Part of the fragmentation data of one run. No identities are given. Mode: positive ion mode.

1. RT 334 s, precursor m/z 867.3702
197.074 (12)
227.955 (12)
437.200 (19)
438.195 (12)
453.168 (100)
454.170 (37)
454.252 (11)
455.168 (13)
456.173 (10)
678.996 (11)

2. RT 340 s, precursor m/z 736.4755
184.073 (53)
281.986 (10)
284.870 (10)
318.302 (11)
319.306 (9)
323.264 (9)
425.050 (8)
437.192 (100)
438.200 (23)
700.346 (10)

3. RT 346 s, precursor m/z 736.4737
184.072 (45)
299.262 (11)
300.283 (11)
301.291 (12)
318.299 (21)
319.308 (26)
320.315 (12)
437.195 (100)
438.196 (30)
492.940 (13)

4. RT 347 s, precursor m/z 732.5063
122.025 (7)
184.073 (93)
206.099 (7)
284.994 (7)
292.275 (7)
300.287 (13)
318.299 (100)
319.308 (19)
437.194 (32)
438.198 (22)

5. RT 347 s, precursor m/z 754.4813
109.102 (14)
184.074 (22)
207.171 (15)
339.247 (26)
419.910 (18)
437.191 (100)
437.258 (14)
438.194 (38)
556.904 (14)
604.180 (14)

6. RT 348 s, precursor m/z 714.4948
119.087 (34)
120.091 (18)
184.075 (19)
282.278 (66)
283.283 (27)
298.266 (17)
300.289 (100)
301.290 (48)
437.195 (58)
438.199 (46)

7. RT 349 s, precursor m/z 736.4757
183.919 (13)
184.074 (65)
191.189 (9)
318.297 (12)
321.240 (12)
415.225 (10)
437.195 (100)
438.194 (38)
440.227 (10)
468.174 (11)

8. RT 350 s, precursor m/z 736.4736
52.027 (6)
184.073 (24)
249.111 (6)
321.245 (11)
324.926 (7)
437.194 (100)
438.199 (23)
471.181 (7)
545.295 (6)
594.162 (7)

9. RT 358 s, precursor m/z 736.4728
118.085 (4)
184.074 (29)
185.079 (6)
282.280 (14)
300.289 (4)
322.242 (5)
322.275 (5)
437.193 (100)
438.198 (40)
439.193 (13)

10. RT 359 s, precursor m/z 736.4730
126.056 (6)
167.050 (6)
184.073 (50)
282.277 (7)
322.272 (15)
435.177 (9)
436.185 (8)
437.196 (100)
438.198 (31)
734.567 (8)

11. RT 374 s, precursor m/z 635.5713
177.109 (23)
225.235 (17)
254.891 (16)
300.292 (20)
322.273 (62)
323.279 (19)
336.034 (15)
336.288 (100)
337.293 (17)
498.277 (15)

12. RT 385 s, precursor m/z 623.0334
180.049 (19)
242.285 (55)
341.298 (18)
421.802 (17)
479.014 (21)
540.006 (25)
541.008 (24)
558.022 (39)
619.990 (17)
623.032 (100)

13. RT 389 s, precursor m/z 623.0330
283.021 (39)
307.227 (42)
309.209 (39)
314.304 (75)
322.251 (51)
351.964 (53)
415.985 (40)
476.002 (36)
540.009 (83)
623.033 (100)

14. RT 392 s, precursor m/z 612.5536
217.100 (13)
281.260 (10)
284.290 (11)
314.305 (100)
315.194 (17)
315.309 (18)
317.208 (41)
321.239 (16)
415.265 (11)
425.398 (14)

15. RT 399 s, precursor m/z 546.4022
104.104 (24)
121.064 (15)
125.006 (18)
133.087 (23)
147.084 (19)
165.092 (26)
184.073 (100)
237.115 (16)
291.225 (25)
302.138 (25)

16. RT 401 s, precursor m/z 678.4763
133.087 (30)
165.092 (11)
177.113 (17)
184.073 (100)
185.078 (15)
209.115 (9)
211.134 (11)
247.211 (10)
291.231 (22)
335.257 (10)

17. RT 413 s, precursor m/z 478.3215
129.096 (15)
137.138 (17)
175.151 (17)
240.278 (14)
252.189 (13)
301.139 (16)
341.303 (15)
434.279 (14)
453.343 (17)
478.322 (100)

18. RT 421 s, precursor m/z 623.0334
240.127 (30)
270.317 (57)
297.254 (28)
321.243 (66)
322.238 (25)
440.419 (34)
478.000 (49)
540.010 (51)
558.010 (32)
623.034 (100)

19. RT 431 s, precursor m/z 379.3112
123.119 (9)
124.997 (15)
156.049 (10)
182.069 (10)
182.092 (8)
234.980 (8)
269.190 (15)
317.255 (9)
357.234 (8)
379.311 (100)

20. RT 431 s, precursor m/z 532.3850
104.108 (28)
105.077 (19)
123.086 (19)
216.123 (19)
238.933 (22)
394.748 (20)
434.325 (22)
473.298 (47)
474.306 (25)
532.390 (100)

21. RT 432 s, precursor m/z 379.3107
115.074 (9)
149.024 (15)
171.139 (10)
184.074 (9)
195.165 (10)
222.188 (10)
235.172 (10)
280.153 (9)
302.213 (9)
379.311 (100)

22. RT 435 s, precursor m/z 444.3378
109.073 (20)
109.099 (22)
130.049 (22)
159.116 (22)
190.125 (27)
214.112 (22)
261.134 (20)
311.300 (21)
442.255 (26)
444.338 (100)

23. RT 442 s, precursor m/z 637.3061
184.074 (20)
393.085 (11)
525.181 (43)
526.181 (12)
581.243 (100)
581.315 (13)
582.241 (36)
634.471 (12)
635.558 (12)
637.305 (28)

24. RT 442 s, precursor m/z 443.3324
104.107 (21)
155.102 (13)
166.070 (14)
167.048 (14)
264.268 (18)
270.068 (15)
295.683 (13)
311.296 (21)
325.342 (15)
443.331 (100)

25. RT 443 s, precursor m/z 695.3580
90.056 (16)
184.076 (14)
326.312 (14)
550.537 (16)
552.532 (100)
553.540 (29)
581.242 (20)
582.259 (17)
637.302 (30)
638.308 (22)

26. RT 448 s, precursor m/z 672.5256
133.086 (100)
134.090 (18)
177.111 (60)
184.072 (40)
265.271 (22)
283.170 (26)
459.283 (43)
460.286 (24)
613.337 (19)
672.524 (19)

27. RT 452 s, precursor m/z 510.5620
177.141 (21)
181.086 (21)
254.284 (37)
254.321 (22)
258.280 (20)
282.318 (29)
369.338 (35)
451.332 (39)
492.546 (35)
510.557 (100)

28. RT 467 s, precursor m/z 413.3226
77.104 (14)
121.084 (14)
184.075 (20)
219.164 (14)
264.272 (14)
301.984 (14)
313.174 (15)
337.198 (29)
349.221 (17)
413.322 (100)

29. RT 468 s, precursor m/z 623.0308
155.008 (37)
282.279 (37)
411.403 (34)
476.018 (41)
477.992 (40)
479.009 (34)
540.002 (65)
558.018 (33)
620.481 (36)
623.029 (100)

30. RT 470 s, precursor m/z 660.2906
130.105 (15)
264.266 (34)
376.180 (14)
401.784 (18)
408.285 (16)
502.497 (36)
520.503 (18)
521.511 (30)
583.250 (17)
660.291 (100)

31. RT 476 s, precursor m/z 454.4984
106.049 (15)
156.176 (14)
195.137 (13)
195.176 (12)
201.150 (13)
216.977 (14)
226.251 (31)
264.268 (12)
438.356 (12)
454.496 (100)

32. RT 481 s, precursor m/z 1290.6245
636.931 (7)
637.305 (100)
638.309 (39)
639.322 (10)
639.481 (6)
651.476 (6)
654.332 (47)
655.341 (18)
659.288 (21)
758.588 (7)

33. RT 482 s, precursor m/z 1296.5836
637.303 (28)
638.302 (31)
639.311 (19)
654.331 (26)
659.287 (100)
660.288 (27)
758.565 (17)
778.502 (15)
1095.338 (14)
1107.026 (18)

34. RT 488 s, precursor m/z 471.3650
123.059 (6)
172.110 (6)
173.019 (5)
225.074 (6)
237.129 (6)
354.185 (6)
437.253 (5)
468.943 (8)
469.348 (8)
471.366 (100)

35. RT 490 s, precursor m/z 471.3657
137.105 (14)
137.135 (14)
139.135 (13)
156.044 (22)
213.185 (13)
231.075 (16)
277.299 (14)
449.365 (12)
453.449 (14)
471.365 (100)

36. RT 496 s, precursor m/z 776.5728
146.982 (6)
184.074 (100)
184.105 (8)
185.078 (14)
186.078 (7)
361.279 (12)
387.290 (11)
597.482 (14)
721.477 (11)
774.614 (7)

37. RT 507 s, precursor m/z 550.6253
108.083 (15)
155.012 (16)
295.239 (14)
301.149 (18)
376.393 (15)
394.410 (18)
411.380 (23)
445.325 (16)
493.540 (21)
550.626 (100)

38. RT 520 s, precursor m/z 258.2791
93.069 (16)
109.079 (15)
115.057 (20)
147.067 (26)
175.062 (100)
176.066 (20)
186.057 (36)
188.070 (23)
215.157 (17)
241.101 (16)

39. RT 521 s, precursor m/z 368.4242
95.082 (11)
105.069 (12)
125.005 (11)
184.073 (12)
185.079 (11)
264.267 (12)
301.229 (13)
317.286 (10)
366.382 (13)
368.422 (100)

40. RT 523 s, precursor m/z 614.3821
138.055 (100)
168.065 (71)
186.076 (35)
187.083 (19)
204.084 (72)
264.268 (41)
265.166 (17)
366.136 (37)
520.507 (26)
521.510 (21)

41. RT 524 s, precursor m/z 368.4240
102.053 (9)
109.102 (15)
119.089 (10)
123.116 (9)
147.120 (12)
184.071 (15)
184.151 (12)
271.320 (10)
280.299 (11)
368.424 (100)

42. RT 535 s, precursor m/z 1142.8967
376.967 (3)
519.360 (5)
522.596 (100)
523.599 (44)
523.659 (3)
523.706 (3)
524.602 (13)
759.567 (3)
781.548 (3)
782.542 (4)

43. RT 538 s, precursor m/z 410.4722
109.100 (8)
111.046 (5)
116.106 (5)
184.076 (5)
186.220 (14)
218.162 (6)
264.269 (6)
279.893 (6)
280.299 (6)
410.470 (100)

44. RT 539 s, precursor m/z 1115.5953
473.317 (25)
474.324 (15)
475.327 (9)
495.298 (100)
496.301 (31)
497.306 (10)
513.318 (6)
643.289 (35)
644.291 (10)
1080.011 (7)

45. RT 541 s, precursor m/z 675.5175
149.027 (20)
184.071 (44)
321.240 (27)
335.178 (16)
338.286 (12)
377.259 (19)
536.504 (43)
538.519 (17)
565.250 (13)
675.521 (100)

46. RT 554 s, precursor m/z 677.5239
184.072 (9)
211.069 (6)
284.301 (8)
312.303 (5)
403.971 (5)
536.504 (100)
537.507 (38)
538.520 (54)
538.576 (6)
539.521 (14)

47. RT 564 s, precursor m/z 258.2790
122.084 (7)
133.052 (10)
146.064 (10)
147.068 (20)
175.064 (100)
175.128 (9)
186.057 (11)
188.072 (12)
200.125 (7)
209.187 (9)

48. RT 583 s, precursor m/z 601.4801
124.088 (21)
132.101 (12)
151.098 (12)
204.044 (14)
321.239 (78)
322.241 (56)
554.478 (12)
598.632 (14)
599.634 (22)
601.480 (100)

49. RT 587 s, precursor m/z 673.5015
119.085 (100)
120.088 (15)
133.088 (14)
190.116 (22)
208.805 (14)
292.299 (22)
313.270 (19)
335.215 (17)
536.506 (18)
673.504 (42)

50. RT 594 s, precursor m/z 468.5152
226.256 (11)
230.251 (13)
240.269 (23)
244.263 (14)
254.285 (16)
258.282 (13)
450.507 (12)
451.509 (8)
466.535 (17)
468.517 (100)

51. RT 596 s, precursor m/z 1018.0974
480.512 (9)
481.516 (3)
510.562 (6)
536.572 (11)
537.590 (6)
538.237 (4)
538.592 (100)
538.713 (3)
539.595 (52)
540.596 (7)

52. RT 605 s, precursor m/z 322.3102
97.060 (6)
108.081 (7)
126.087 (7)
153.070 (8)
174.095 (6)
198.220 (8)
279.155 (6)
289.218 (7)
320.168 (6)
322.310 (100)

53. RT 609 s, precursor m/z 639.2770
147.115 (15)
193.042 (12)
215.142 (19)
223.053 (28)
224.063 (10)
243.175 (14)
271.206 (29)
279.116 (100)
335.176 (21)
395.057 (13)

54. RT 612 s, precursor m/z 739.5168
164.008 (100)
165.012 (21)
184.074 (30)
260.164 (52)
311.294 (22)
597.486 (28)
598.494 (24)
599.498 (22)
697.485 (20)
739.508 (21)

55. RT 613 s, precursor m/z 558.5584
109.069 (16)
124.024 (15)
150.137 (17)
211.166 (14)
446.038 (15)
450.368 (14)
469.400 (16)
556.440 (15)
556.580 (24)
558.554 (100)

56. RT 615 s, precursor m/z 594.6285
151.079 (7)
177.114 (9)
215.125 (7)
252.263 (16)
264.269 (100)
265.272 (49)
266.274 (12)
282.282 (34)
311.314 (8)
592.552 (10)

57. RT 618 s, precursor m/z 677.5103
252.259 (25)
292.303 (27)
335.218 (23)
466.529 (81)
537.490 (28)
538.596 (24)
674.613 (25)
674.667 (30)
675.520 (40)
677.509 (100)

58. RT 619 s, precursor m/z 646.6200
214.910 (12)
252.267 (10)
262.255 (36)
264.270 (100)
265.271 (30)
282.280 (26)
394.405 (11)
466.536 (26)
644.611 (18)
646.628 (37)

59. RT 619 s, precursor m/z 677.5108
139.098 (22)
194.081 (23)
292.286 (22)
396.425 (21)
466.538 (42)
467.532 (27)
537.496 (32)
674.624 (26)
675.522 (27)
677.509 (100)

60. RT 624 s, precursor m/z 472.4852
109.113 (16)
127.116 (17)
192.117 (17)
268.307 (17)
425.379 (21)
469.368 (21)
469.545 (84)
470.383 (23)
470.551 (21)
472.490 (100)

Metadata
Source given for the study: Pseudomonas aeruginosa group
MS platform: maXis
This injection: material: sputum culture in artificial CF medium; setting: pH 6.5; health: cystic fibrosis
Dataset: WinCF pH Experiments
